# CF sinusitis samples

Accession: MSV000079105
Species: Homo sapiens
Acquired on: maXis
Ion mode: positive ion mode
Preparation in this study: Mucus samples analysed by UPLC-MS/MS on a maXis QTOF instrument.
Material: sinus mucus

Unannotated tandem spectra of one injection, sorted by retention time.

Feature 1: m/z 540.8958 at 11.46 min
(380.8624 13)
(376.8839 12)
(366.9092 13)
(271.0911 16)
(270.9764 27)
(268.8544 14)
(265.9640 13)
(255.2852 16)
(237.1139 16)
(202.9906 12)
(200.9529 100)
(197.9748 13)
(158.9693 18)
(135.0028 36)

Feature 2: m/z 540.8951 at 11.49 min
(538.6287 10)
(466.2726 11)
(443.8370 12)
(391.2087 11)
(283.3237 12)
(265.9698 10)
(264.2696 12)
(255.2883 20)
(226.9485 10)
(200.9530 100)
(175.0432 10)
(158.9660 22)
(135.0032 28)
(129.9852 16)

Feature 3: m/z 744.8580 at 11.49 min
(430.9270 32)
(424.8637 20)
(404.9164 56)
(337.9388 33)
(336.9319 66)
(315.9535 21)
(270.9763 54)
(266.9682 20)
(265.9641 51)
(226.9538 100)
(200.9537 55)
(184.0762 26)
(153.0916 26)
(141.1662 20)

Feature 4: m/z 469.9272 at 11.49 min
(410.2791 26)
(403.2308 26)
(398.8627 35)
(352.9622 31)
(274.1602 33)
(265.9612 25)
(243.9443 31)
(226.9616 34)
(200.9568 57)
(197.9748 33)
(197.0797 37)
(164.9222 27)
(158.9688 42)
(129.9888 100)

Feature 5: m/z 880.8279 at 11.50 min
(608.8804 100)
(605.9227 44)
(567.9167 44)
(540.9022 59)
(537.9233 69)
(472.9024 47)
(362.9273 88)
(265.9779 55)
(265.9689 58)
(242.9227 44)
(226.9522 82)
(217.1042 56)
(158.9682 59)
(136.1142 50)

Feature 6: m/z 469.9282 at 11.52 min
(467.5254 45)
(350.9535 38)
(268.0294 30)
(255.0594 45)
(253.1781 35)
(248.1399 30)
(235.2023 27)
(226.9496 27)
(200.9535 100)
(197.9860 34)
(173.0190 31)
(158.9600 33)
(134.0209 49)
(129.9893 75)

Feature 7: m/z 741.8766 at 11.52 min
(507.0596 17)
(439.9045 21)
(435.9064 17)
(404.9299 17)
(404.9173 21)
(401.9369 54)
(367.2410 19)
(336.9306 63)
(291.1186 16)
(265.9630 32)
(226.9510 100)
(200.9544 62)
(184.0779 20)
(158.9631 18)

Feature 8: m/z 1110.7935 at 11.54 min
(1008.3545 41)
(838.8442 52)
(800.8703 36)
(770.8369 38)
(703.9141 36)
(702.8729 100)
(634.8796 90)
(566.8926 70)
(498.8934 53)
(430.9166 67)
(362.9255 37)
(242.9258 35)
(226.9547 38)
(158.9657 66)

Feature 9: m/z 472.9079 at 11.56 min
(471.3272 28)
(471.2450 20)
(405.9570 18)
(268.9980 24)
(267.1179 15)
(243.1088 24)
(226.9569 31)
(200.9537 100)
(197.9832 28)
(173.1159 24)
(172.1144 23)
(135.0067 45)
(132.9907 30)
(129.9868 39)

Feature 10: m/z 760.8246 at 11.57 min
(757.5092 17)
(566.9260 17)
(502.8870 22)
(472.9141 22)
(420.8897 24)
(404.9233 18)
(362.9285 50)
(352.8896 21)
(273.1778 18)
(226.9516 58)
(216.9219 41)
(200.9554 17)
(185.0722 28)
(184.0748 100)

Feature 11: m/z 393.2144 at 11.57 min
(393.2118 100)
(391.2559 16)
(391.2284 23)
(378.2220 15)
(378.1755 20)
(350.2827 19)
(306.1120 21)
(305.2074 20)
(265.1763 18)
(243.8386 21)
(195.1066 19)
(149.0943 23)
(149.0263 21)
(129.9920 15)

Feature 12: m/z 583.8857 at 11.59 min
(500.1059 32)
(329.1492 30)
(310.3468 31)
(265.9709 30)
(256.9573 31)
(249.1504 37)
(243.0282 30)
(242.9276 60)
(240.9230 36)
(226.9554 61)
(174.9537 32)
(174.9353 36)
(158.9652 100)
(135.0012 31)

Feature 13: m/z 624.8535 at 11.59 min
(507.5661 23)
(434.8914 21)
(352.9105 23)
(340.3456 21)
(301.2186 24)
(298.9191 26)
(282.3207 22)
(266.1494 21)
(230.9366 21)
(226.9543 100)
(216.9277 32)
(158.9642 22)
(149.0238 23)
(113.0605 19)

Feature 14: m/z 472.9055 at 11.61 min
(471.3860 41)
(471.3242 45)
(471.2623 41)
(352.8799 56)
(340.0520 40)
(265.9676 56)
(226.9616 43)
(201.0275 36)
(200.9533 100)
(189.1153 52)
(186.9185 45)
(158.9649 39)
(135.0032 95)
(129.9863 43)

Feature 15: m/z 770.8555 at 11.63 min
(768.8019 5)
(498.9083 4)
(430.9166 38)
(413.4011 4)
(362.9283 31)
(294.9435 12)
(249.1629 4)
(243.0220 4)
(226.9531 100)
(184.0778 5)
(158.9656 11)

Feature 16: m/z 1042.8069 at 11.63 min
(916.2142 32)
(770.8456 34)
(703.8732 34)
(702.8616 37)
(634.8762 96)
(567.8835 34)
(566.8962 89)
(430.9178 32)
(362.9277 39)
(304.9779 29)
(270.9796 29)
(237.1108 29)
(226.9553 100)
(158.9698 42)

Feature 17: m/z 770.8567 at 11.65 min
(627.5418 5)
(514.8873 5)
(430.9177 43)
(363.9247 8)
(362.9289 55)
(295.9433 7)
(294.9372 11)
(257.9888 5)
(243.9505 6)
(227.9571 13)
(226.9533 100)
(195.0009 5)
(158.9643 24)
(90.9807 6)

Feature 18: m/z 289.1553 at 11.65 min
(276.1575 56)
(272.1439 74)
(270.2790 80)
(225.9972 83)
(221.9999 91)
(216.1030 77)
(189.0961 83)
(188.0713 86)
(175.0642 100)
(152.9955 53)
(126.1274 50)
(117.0717 93)

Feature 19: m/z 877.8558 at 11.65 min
(671.5057 24)
(540.8920 65)
(537.9097 49)
(472.9018 44)
(469.9388 25)
(430.9188 33)
(401.9391 52)
(336.9334 39)
(296.9622 25)
(270.9829 25)
(265.9611 32)
(226.9540 100)
(184.0751 45)
(158.9660 59)

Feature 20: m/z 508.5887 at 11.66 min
(508.5830 100)
(491.2883 15)
(470.8174 15)
(371.1622 16)
(348.9059 15)
(263.1255 16)
(241.0651 16)
(237.0893 17)
(226.9586 37)
(191.0717 23)
(174.9406 15)
(158.9662 19)
(129.9878 17)
(104.9947 16)

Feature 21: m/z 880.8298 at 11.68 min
(782.9099 65)
(744.8509 73)
(614.0938 55)
(610.9041 53)
(608.8893 75)
(566.8907 56)
(544.9427 49)
(540.8893 70)
(432.0465 58)
(431.9160 47)
(430.9163 69)
(404.9151 47)
(226.9541 100)
(150.1289 59)

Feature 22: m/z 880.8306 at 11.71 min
(812.7755 20)
(692.8797 18)
(610.9189 21)
(608.8751 39)
(577.3559 20)
(540.8931 25)
(537.9122 31)
(469.9335 19)
(430.9123 18)
(294.9330 20)
(284.9208 23)
(244.9337 18)
(226.9550 100)
(158.9606 21)

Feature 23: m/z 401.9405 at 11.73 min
(400.3227 21)
(323.1577 17)
(284.2728 16)
(283.2651 29)
(269.2101 17)
(238.0556 17)
(226.9616 26)
(200.9739 18)
(198.9982 28)
(197.9712 33)
(194.0987 19)
(146.9852 22)
(130.9924 24)
(129.9869 100)

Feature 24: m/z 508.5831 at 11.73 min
(508.5857 100)
(506.3507 12)
(470.3166 18)
(465.2847 12)
(441.3040 12)
(371.1659 12)
(339.1351 16)
(240.9230 14)
(211.1002 12)
(209.0780 14)
(158.9668 17)
(157.0718 12)
(149.0603 13)
(129.9870 15)

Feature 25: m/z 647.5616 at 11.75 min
(647.5610 100)
(520.5750 14)
(503.0833 16)
(477.3215 14)
(449.8741 18)
(311.0098 16)
(294.9410 17)
(284.2971 16)
(282.3354 14)
(239.9618 18)
(226.9510 28)
(216.9347 16)
(158.9657 27)
(137.0072 14)

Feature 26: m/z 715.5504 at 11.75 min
(713.5746 36)
(712.5827 20)
(712.4940 20)
(648.5659 23)
(647.5615 100)
(534.8663 22)
(499.3095 18)
(403.1789 19)
(378.9201 20)
(362.9439 20)
(348.3336 18)
(243.9422 20)
(242.9240 34)
(226.9520 49)

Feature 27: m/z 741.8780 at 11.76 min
(717.1285 24)
(566.9070 28)
(473.0656 23)
(430.9084 24)
(404.9173 25)
(401.9443 33)
(381.3097 24)
(362.9294 34)
(336.9281 62)
(267.9740 27)
(265.9666 100)
(226.9519 75)
(158.9635 45)
(135.0112 23)

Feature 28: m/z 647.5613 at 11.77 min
(647.5629 100)
(441.3040 15)
(363.2826 16)
(358.1710 17)
(312.3273 15)
(309.9857 18)
(286.9299 17)
(282.3125 17)
(271.0059 15)
(265.9594 14)
(245.0802 14)
(226.9557 23)
(202.9594 15)
(200.9476 18)

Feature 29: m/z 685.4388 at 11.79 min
(685.4390 100)
(683.4281 14)
(682.1613 21)
(671.5109 20)
(642.8146 13)
(578.8441 14)
(345.1687 13)
(265.9579 15)
(231.0575 16)
(226.9521 41)
(200.9570 19)
(159.9657 14)
(158.9649 27)
(129.9875 14)

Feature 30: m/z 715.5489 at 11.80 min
(649.5706 15)
(648.5692 52)
(647.5624 100)
(455.1830 13)
(378.9189 21)
(375.9456 12)
(366.9092 19)
(336.9396 12)
(305.9832 13)
(304.0090 13)
(294.9615 11)
(270.9766 12)
(226.9522 21)
(200.9561 12)

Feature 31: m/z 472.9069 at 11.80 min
(471.3387 56)
(467.2787 34)
(279.0257 51)
(251.0924 34)
(243.0437 38)
(226.9476 34)
(200.9524 100)
(200.0608 41)
(172.1170 39)
(162.9398 41)
(158.9671 58)
(135.0027 88)
(131.9897 52)
(116.0560 48)

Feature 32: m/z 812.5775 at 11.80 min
(498.8960 17)
(472.9189 11)
(469.9307 13)
(430.9141 9)
(401.9369 15)
(362.9290 13)
(336.9289 18)
(270.9821 14)
(265.9786 12)
(265.9604 9)
(226.9492 18)
(200.9517 10)
(151.1314 29)
(150.1277 100)

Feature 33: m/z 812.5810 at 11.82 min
(472.9017 10)
(430.9194 7)
(406.9119 7)
(404.9163 11)
(401.9367 11)
(362.9346 16)
(336.9324 23)
(294.9393 10)
(270.9771 8)
(226.9487 24)
(158.9649 8)
(151.1334 17)
(150.1287 100)
(103.0118 7)

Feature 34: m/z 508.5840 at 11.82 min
(508.5859 100)
(429.3041 11)
(353.0781 9)
(314.9002 9)
(301.2151 11)
(282.3132 9)
(271.3172 16)
(269.9421 12)
(253.1084 17)
(242.2903 11)
(222.9290 9)
(219.9615 13)
(158.9604 9)
(153.0718 12)

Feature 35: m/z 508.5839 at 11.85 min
(508.5856 100)
(506.5321 8)
(505.3983 10)
(503.1860 8)
(470.2777 10)
(438.2281 8)
(367.2333 8)
(305.1135 9)
(270.2823 7)
(239.9632 7)
(226.9466 9)
(215.0919 7)
(158.9656 8)
(149.0166 8)

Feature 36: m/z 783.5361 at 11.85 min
(723.4846 26)
(649.5350 21)
(648.5617 54)
(647.5618 100)
(446.9030 23)
(445.9527 17)
(376.9767 20)
(364.2873 17)
(362.9211 20)
(243.9454 16)
(226.9541 38)
(197.8208 16)
(184.0734 24)
(158.9679 26)

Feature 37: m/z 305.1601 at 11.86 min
(305.1619 100)
(234.1566 26)
(212.8387 20)
(212.2406 48)
(122.0945 32)
(92.0603 35)
(79.9063 4)

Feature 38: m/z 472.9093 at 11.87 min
(470.3079 54)
(381.8651 44)
(348.9504 50)
(312.8868 39)
(305.1030 44)
(293.0403 38)
(276.1178 50)
(271.1730 57)
(268.9784 38)
(226.9556 82)
(200.9523 77)
(159.9734 45)
(136.0051 48)
(135.0021 100)

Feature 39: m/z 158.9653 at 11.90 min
(146.0893 100)
(145.0790 39)
(118.0644 44)
(105.0559 42)

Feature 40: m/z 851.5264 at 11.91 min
(782.5646 21)
(781.5461 22)
(649.5754 18)
(647.7083 18)
(647.5601 29)
(561.0369 22)
(515.8858 22)
(430.9386 17)
(362.9328 29)
(284.9073 17)
(242.9258 20)
(227.9515 25)
(226.9526 100)
(158.9652 44)

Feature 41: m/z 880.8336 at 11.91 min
(676.8593 33)
(648.5426 24)
(647.5659 27)
(540.8912 40)
(498.9271 25)
(472.9031 30)
(469.9231 43)
(404.9219 33)
(362.9329 36)
(336.9334 34)
(270.9806 43)
(226.9532 100)
(217.1026 36)
(200.9556 34)

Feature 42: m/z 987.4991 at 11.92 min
(832.7207 13)
(828.4648 13)
(826.7472 16)
(784.7653 13)
(780.5544 12)
(566.8880 13)
(558.8800 14)
(362.9321 22)
(352.8911 12)
(294.9406 21)
(270.9993 12)
(228.9547 12)
(226.9533 100)
(158.9660 29)

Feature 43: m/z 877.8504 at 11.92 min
(806.5688 84)
(498.9152 59)
(472.9136 100)
(469.9210 70)
(430.9181 98)
(404.9110 86)
(360.8653 62)
(336.9405 57)
(226.9531 84)
(217.1066 75)
(216.9201 57)
(158.9671 96)
(144.0849 59)
(135.0050 57)

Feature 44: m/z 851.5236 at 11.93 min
(780.5602 29)
(651.8937 18)
(647.5599 39)
(617.7933 18)
(578.8009 18)
(540.8839 18)
(514.8978 32)
(513.8807 18)
(508.9570 24)
(446.9038 27)
(375.9441 26)
(270.9731 31)
(226.9528 100)
(158.9657 94)

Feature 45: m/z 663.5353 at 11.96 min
(606.4781 40)
(454.3087 65)
(397.1871 45)
(394.8978 51)
(349.9438 45)
(325.9938 41)
(310.9326 45)
(301.2116 40)
(275.0903 52)
(265.9604 78)
(242.9258 43)
(226.9535 100)
(199.0515 38)
(158.9732 48)

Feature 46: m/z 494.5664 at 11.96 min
(494.5718 100)
(464.5251 14)
(453.4692 16)
(365.3935 16)
(358.1484 11)
(312.8833 11)
(308.2257 11)
(290.1753 15)
(244.9773 13)
(242.2934 13)
(226.2545 13)
(200.9682 18)
(177.0872 13)
(128.1425 14)

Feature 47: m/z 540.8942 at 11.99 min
(538.5828 21)
(472.3343 23)
(325.1535 20)
(282.3119 52)
(268.9359 21)
(230.9270 22)
(226.9547 34)
(213.1146 19)
(202.9942 22)
(200.9545 95)
(158.9622 100)
(135.0032 45)
(129.9888 41)
(90.9769 21)

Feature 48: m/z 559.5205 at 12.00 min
(559.5192 100)
(502.2132 5)
(376.8994 5)
(352.9136 5)
(287.2064 5)
(261.0860 6)
(227.9581 6)
(226.9527 19)
(217.0784 5)
(217.0051 5)
(200.9570 7)
(197.0825 5)
(158.9648 10)
(129.9898 5)

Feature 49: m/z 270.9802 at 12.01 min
(243.8417 16)
(233.8430 19)
(212.1482 38)
(201.1376 25)
(185.1134 36)
(185.0728 29)
(172.0726 31)
(159.0710 61)
(135.0042 100)

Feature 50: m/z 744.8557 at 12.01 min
(677.8848 20)
(472.9048 33)
(404.9295 53)
(362.9202 20)
(340.9223 20)
(336.9252 100)
(270.9764 30)
(265.9616 44)
(228.9637 24)
(226.9555 59)
(200.9521 63)
(176.0637 22)
(174.9563 20)
(120.9887 20)

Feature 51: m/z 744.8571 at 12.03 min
(555.3334 33)
(472.9107 25)
(404.9192 66)
(401.9426 27)
(338.9715 28)
(336.9309 52)
(294.9399 40)
(270.9846 57)
(268.9816 33)
(265.9642 70)
(226.9532 67)
(216.9347 34)
(200.9530 100)
(158.9665 37)

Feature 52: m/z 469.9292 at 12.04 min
(467.8036 37)
(467.5342 36)
(467.3088 26)
(329.1636 29)
(289.1591 35)
(277.1870 33)
(265.9624 29)
(242.9220 29)
(240.9878 34)
(226.9676 30)
(197.9781 39)
(150.1289 28)
(132.9907 32)
(129.9866 100)

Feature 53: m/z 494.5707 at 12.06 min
(494.5692 100)
(492.3343 23)
(381.3013 21)
(338.3951 34)
(321.0824 27)
(282.3073 24)
(233.1223 19)
(226.9513 26)
(225.1184 31)
(223.8630 18)
(221.0934 30)
(218.9237 23)
(158.9642 43)
(129.9875 33)

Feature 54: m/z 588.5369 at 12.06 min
(588.5379 100)
(518.9098 15)
(420.8842 13)
(366.8863 16)
(318.9960 16)
(315.1934 14)
(265.9709 14)
(240.9199 13)
(230.9910 15)
(226.9527 33)
(217.9266 13)
(200.9541 21)
(197.9719 15)
(158.9656 13)

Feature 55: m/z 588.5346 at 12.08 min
(588.5347 100)
(585.3852 18)
(540.8804 14)
(519.3270 20)
(408.9095 23)
(402.0288 15)
(366.9168 25)
(298.9315 28)
(294.9374 14)
(226.9553 19)
(200.9558 18)
(191.0277 18)
(158.9607 16)
(129.9875 15)

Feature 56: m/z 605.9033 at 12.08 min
(604.3920 16)
(603.4139 34)
(401.2430 16)
(336.9433 16)
(279.2884 17)
(270.9763 16)
(265.9647 60)
(226.9536 70)
(219.0621 17)
(200.9520 100)
(198.9799 15)
(197.9722 17)
(158.9688 43)
(129.9891 21)

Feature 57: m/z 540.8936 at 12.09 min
(538.5854 13)
(538.3378 14)
(352.1699 13)
(282.3178 20)
(268.9555 11)
(266.9910 16)
(226.9491 24)
(222.9795 14)
(200.9544 100)
(197.9747 19)
(176.9257 11)
(158.9641 37)
(135.0042 10)
(129.9866 18)

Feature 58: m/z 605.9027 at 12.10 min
(541.8621 23)
(534.8571 24)
(405.1433 22)
(357.1660 22)
(336.9327 36)
(265.9637 43)
(230.9305 24)
(228.9598 26)
(226.9532 99)
(200.9541 100)
(181.0848 27)
(146.9780 22)
(135.0073 23)
(129.9890 30)

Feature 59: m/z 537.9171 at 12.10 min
(492.5472 32)
(295.2487 23)
(282.2825 48)
(266.2793 26)
(265.9615 38)
(226.9687 28)
(226.9507 54)
(222.9082 19)
(201.9654 27)
(200.9528 100)
(162.9347 22)
(158.9667 32)
(150.1264 23)
(129.9888 59)

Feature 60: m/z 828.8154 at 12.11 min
(826.5487 37)
(825.9805 34)
(803.7790 33)
(752.0524 31)
(489.8777 30)
(488.8842 35)
(430.9113 53)
(420.8865 85)
(351.9571 32)
(294.9404 39)
(226.9532 100)
(216.9288 37)
(158.9656 33)
(90.9788 30)

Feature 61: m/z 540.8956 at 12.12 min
(283.2817 18)
(282.3241 20)
(254.2876 23)
(227.9581 20)
(202.9920 18)
(200.9543 100)
(197.9775 21)
(181.0848 21)
(174.9426 20)
(160.9693 18)
(158.9669 18)
(135.0024 83)
(132.9867 56)
(129.9861 43)

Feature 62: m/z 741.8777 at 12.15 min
(739.7955 25)
(447.2733 30)
(430.9221 30)
(404.9187 43)
(401.9415 47)
(362.9322 30)
(336.9278 71)
(294.9376 27)
(265.9657 75)
(226.9514 100)
(200.9540 33)
(190.1430 30)
(158.9631 58)
(129.9908 27)

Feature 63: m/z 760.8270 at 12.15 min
(544.8822 35)
(420.8836 38)
(362.9314 46)
(352.1587 30)
(336.9230 44)
(324.8987 27)
(310.9220 27)
(226.9534 100)
(216.9284 78)
(185.0810 30)
(184.0744 71)
(179.0684 30)
(158.9665 46)
(135.0036 39)

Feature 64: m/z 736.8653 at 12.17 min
(735.0558 25)
(670.3304 26)
(566.8849 22)
(431.9265 23)
(430.9173 27)
(362.9301 31)
(317.1255 28)
(294.9444 25)
(265.9676 31)
(227.9551 45)
(226.9536 100)
(200.9496 29)
(160.9743 25)
(158.9680 58)

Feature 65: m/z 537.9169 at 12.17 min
(535.4740 25)
(392.2052 25)
(319.2271 26)
(311.1501 24)
(283.3240 26)
(283.2838 26)
(243.9349 26)
(230.9244 30)
(226.9549 82)
(200.9532 99)
(198.9716 29)
(158.9643 49)
(135.0042 24)
(129.9884 100)

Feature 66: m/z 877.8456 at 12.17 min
(769.2875 22)
(540.8946 23)
(472.9043 36)
(469.9264 24)
(430.9186 58)
(414.2796 21)
(404.9250 42)
(362.9291 39)
(337.9365 20)
(336.9310 19)
(265.9599 48)
(226.9539 100)
(215.1240 23)
(180.0792 25)

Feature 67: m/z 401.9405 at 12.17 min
(383.2430 41)
(345.1613 28)
(310.3468 32)
(283.2620 33)
(265.9676 38)
(227.0395 46)
(226.9466 29)
(209.1126 40)
(158.9631 12)
(151.1328 31)
(136.1142 28)
(130.9901 26)
(129.9875 100)
(90.9750 34)

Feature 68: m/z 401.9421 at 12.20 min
(399.2761 28)
(283.2616 52)
(256.0743 27)
(247.1032 34)
(233.1507 40)
(226.9586 27)
(222.1333 43)
(216.1030 46)
(197.9747 37)
(165.0500 29)
(136.1111 39)
(130.9901 27)
(129.9885 100)
(123.0464 36)

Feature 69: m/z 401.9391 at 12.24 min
(332.1673 11)
(232.0569 19)
(183.0559 23)
(136.1177 34)
(129.9869 100)
(122.0351 18)

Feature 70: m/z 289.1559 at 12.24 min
(287.1490 46)
(275.0341 49)
(267.0560 69)
(260.1510 62)
(259.1344 63)
(244.2085 59)
(220.9780 69)
(184.9754 54)
(177.0607 62)
(175.0605 99)
(163.0185 100)
(148.0657 52)
(147.0721 75)
(144.9845 75)

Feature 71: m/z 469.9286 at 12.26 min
(448.8573 35)
(443.3088 30)
(434.2044 35)
(413.2756 30)
(346.9532 27)
(311.1537 31)
(230.0663 44)
(205.0800 39)
(200.9524 52)
(197.9718 34)
(158.9675 37)
(135.0042 29)
(129.9876 100)
(116.0511 32)

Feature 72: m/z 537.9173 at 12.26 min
(535.2576 21)
(282.3181 18)
(282.2831 33)
(275.1365 18)
(268.2966 22)
(265.9715 49)
(254.2861 21)
(226.9534 41)
(200.9530 100)
(197.9740 32)
(158.9658 42)
(130.9946 20)
(129.9877 64)
(90.9788 27)

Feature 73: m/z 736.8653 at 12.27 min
(667.0932 32)
(641.8369 26)
(634.9020 44)
(582.3351 29)
(567.9499 29)
(540.8991 26)
(498.9023 43)
(432.9156 27)
(367.2905 30)
(362.9354 47)
(294.9362 31)
(226.9525 100)
(184.0697 29)
(158.9669 26)

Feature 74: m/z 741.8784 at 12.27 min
(676.5829 34)
(437.1875 29)
(408.2900 21)
(404.9209 53)
(392.2012 21)
(362.9286 25)
(336.9302 51)
(294.9375 28)
(265.9649 100)
(226.9503 100)
(200.9516 71)
(184.0832 29)
(158.9644 21)
(129.9950 24)

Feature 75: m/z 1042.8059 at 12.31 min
(867.6584 51)
(838.8482 38)
(770.8575 68)
(702.8638 84)
(634.8860 100)
(580.8040 46)
(567.9073 47)
(566.8939 97)
(498.9085 69)
(488.9091 36)
(430.9152 64)
(295.1324 38)
(294.9341 51)
(226.9512 100)

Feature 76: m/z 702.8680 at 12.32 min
(362.9275 27)
(294.9418 7)
(227.9584 6)
(226.9536 100)
(158.9671 10)

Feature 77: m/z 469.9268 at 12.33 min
(403.1748 18)
(329.1383 22)
(294.9409 19)
(265.9546 22)
(265.1049 17)
(226.9543 34)
(200.9524 31)
(197.9787 63)
(173.1185 20)
(163.9422 22)
(159.9608 18)
(137.0538 19)
(130.0193 21)
(129.9893 100)

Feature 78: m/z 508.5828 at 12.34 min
(508.5842 100)
(443.1371 10)
(372.1581 9)
(342.9501 11)
(242.9227 12)
(239.9663 9)
(235.0925 11)
(226.9543 13)
(193.0908 10)
(175.9555 11)
(169.1119 12)
(158.9662 10)
(148.0512 11)
(129.9920 11)

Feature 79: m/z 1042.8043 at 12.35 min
(975.3245 41)
(906.8378 71)
(886.8214 36)
(881.7495 37)
(838.7618 53)
(770.8655 49)
(634.8828 68)
(566.8863 34)
(515.3706 34)
(499.9011 40)
(430.9360 43)
(294.9478 35)
(226.9527 100)
(150.1289 40)

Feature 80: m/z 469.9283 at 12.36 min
(468.2859 16)
(467.1453 23)
(313.1755 23)
(269.1383 18)
(266.9845 17)
(265.9621 26)
(226.9530 27)
(200.9570 28)
(181.0901 19)
(158.9681 18)
(153.0546 19)
(150.1264 19)
(132.9861 24)
(129.9870 100)

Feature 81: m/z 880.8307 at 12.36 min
(804.3264 38)
(746.9363 34)
(742.0111 28)
(741.8834 29)
(676.8817 39)
(606.9487 27)
(605.9018 88)
(566.8900 34)
(537.9062 27)
(472.8969 45)
(430.9157 41)
(265.9741 28)
(226.9540 100)
(217.1082 51)

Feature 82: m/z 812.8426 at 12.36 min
(710.7844 11)
(605.9091 11)
(566.8880 14)
(542.9167 11)
(540.8931 20)
(537.9073 21)
(472.9003 17)
(430.9174 18)
(362.9414 16)
(336.9265 20)
(226.9521 38)
(158.9631 13)
(150.1286 100)
(135.0004 18)

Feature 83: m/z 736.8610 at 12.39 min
(733.5565 29)
(728.8423 32)
(678.9111 28)
(566.8945 50)
(498.8782 25)
(434.9056 25)
(430.9150 44)
(362.9309 39)
(298.9466 26)
(270.9718 30)
(265.9611 28)
(242.9382 24)
(226.9553 100)
(200.9565 50)

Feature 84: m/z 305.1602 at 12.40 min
(305.1595 77)
(286.1415 21)
(233.1466 33)
(213.2466 40)
(212.2369 100)
(91.0586 75)

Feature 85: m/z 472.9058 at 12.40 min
(471.1542 20)
(417.2948 19)
(337.1808 19)
(293.1459 17)
(268.9685 22)
(221.9613 19)
(202.9991 20)
(200.9542 19)
(197.9775 19)
(163.0744 17)
(158.9607 19)
(135.0028 100)
(116.0554 18)
(90.9769 17)

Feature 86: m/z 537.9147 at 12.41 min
(482.5133 27)
(400.1833 31)
(366.8940 27)
(310.9431 30)
(282.3132 32)
(265.9729 50)
(250.9883 27)
(226.9584 34)
(200.9538 75)
(158.9689 73)
(130.9923 28)
(129.9871 100)
(95.0866 30)
(90.9807 35)

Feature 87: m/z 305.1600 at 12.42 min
(305.1598 82)
(212.2357 100)
(202.1125 44)
(198.0952 35)
(129.9988 18)
(126.1341 4)
(121.0960 39)
(91.0519 39)

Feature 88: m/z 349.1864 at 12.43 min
(349.1873 100)
(347.2943 18)
(347.2350 27)
(322.2245 17)
(321.2072 31)
(305.1795 27)
(296.1008 19)
(241.3000 4)
(235.0955 21)
(230.0542 29)
(229.0532 27)
(190.1293 25)
(161.0854 27)
(150.1264 31)

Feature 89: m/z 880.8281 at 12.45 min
(815.7455 27)
(732.7751 21)
(702.8530 31)
(676.8763 34)
(673.8853 26)
(635.8852 22)
(608.8885 52)
(605.9158 26)
(566.8896 35)
(537.8991 24)
(406.0211 25)
(319.1488 22)
(226.9545 100)
(161.0223 23)

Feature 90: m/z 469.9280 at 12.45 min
(405.2515 37)
(341.2053 46)
(337.9377 33)
(301.0666 42)
(280.9071 34)
(225.0647 42)
(223.9196 40)
(200.9539 94)
(197.9887 68)
(197.9691 31)
(158.9607 100)
(137.0515 39)
(131.9896 48)
(129.9881 80)

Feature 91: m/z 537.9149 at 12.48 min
(430.2943 26)
(310.9325 39)
(266.9942 44)
(265.9648 37)
(254.2856 44)
(248.0615 29)
(242.9242 28)
(226.9503 51)
(200.9549 100)
(197.9777 68)
(163.9448 28)
(158.9649 47)
(132.9861 25)
(129.9911 55)
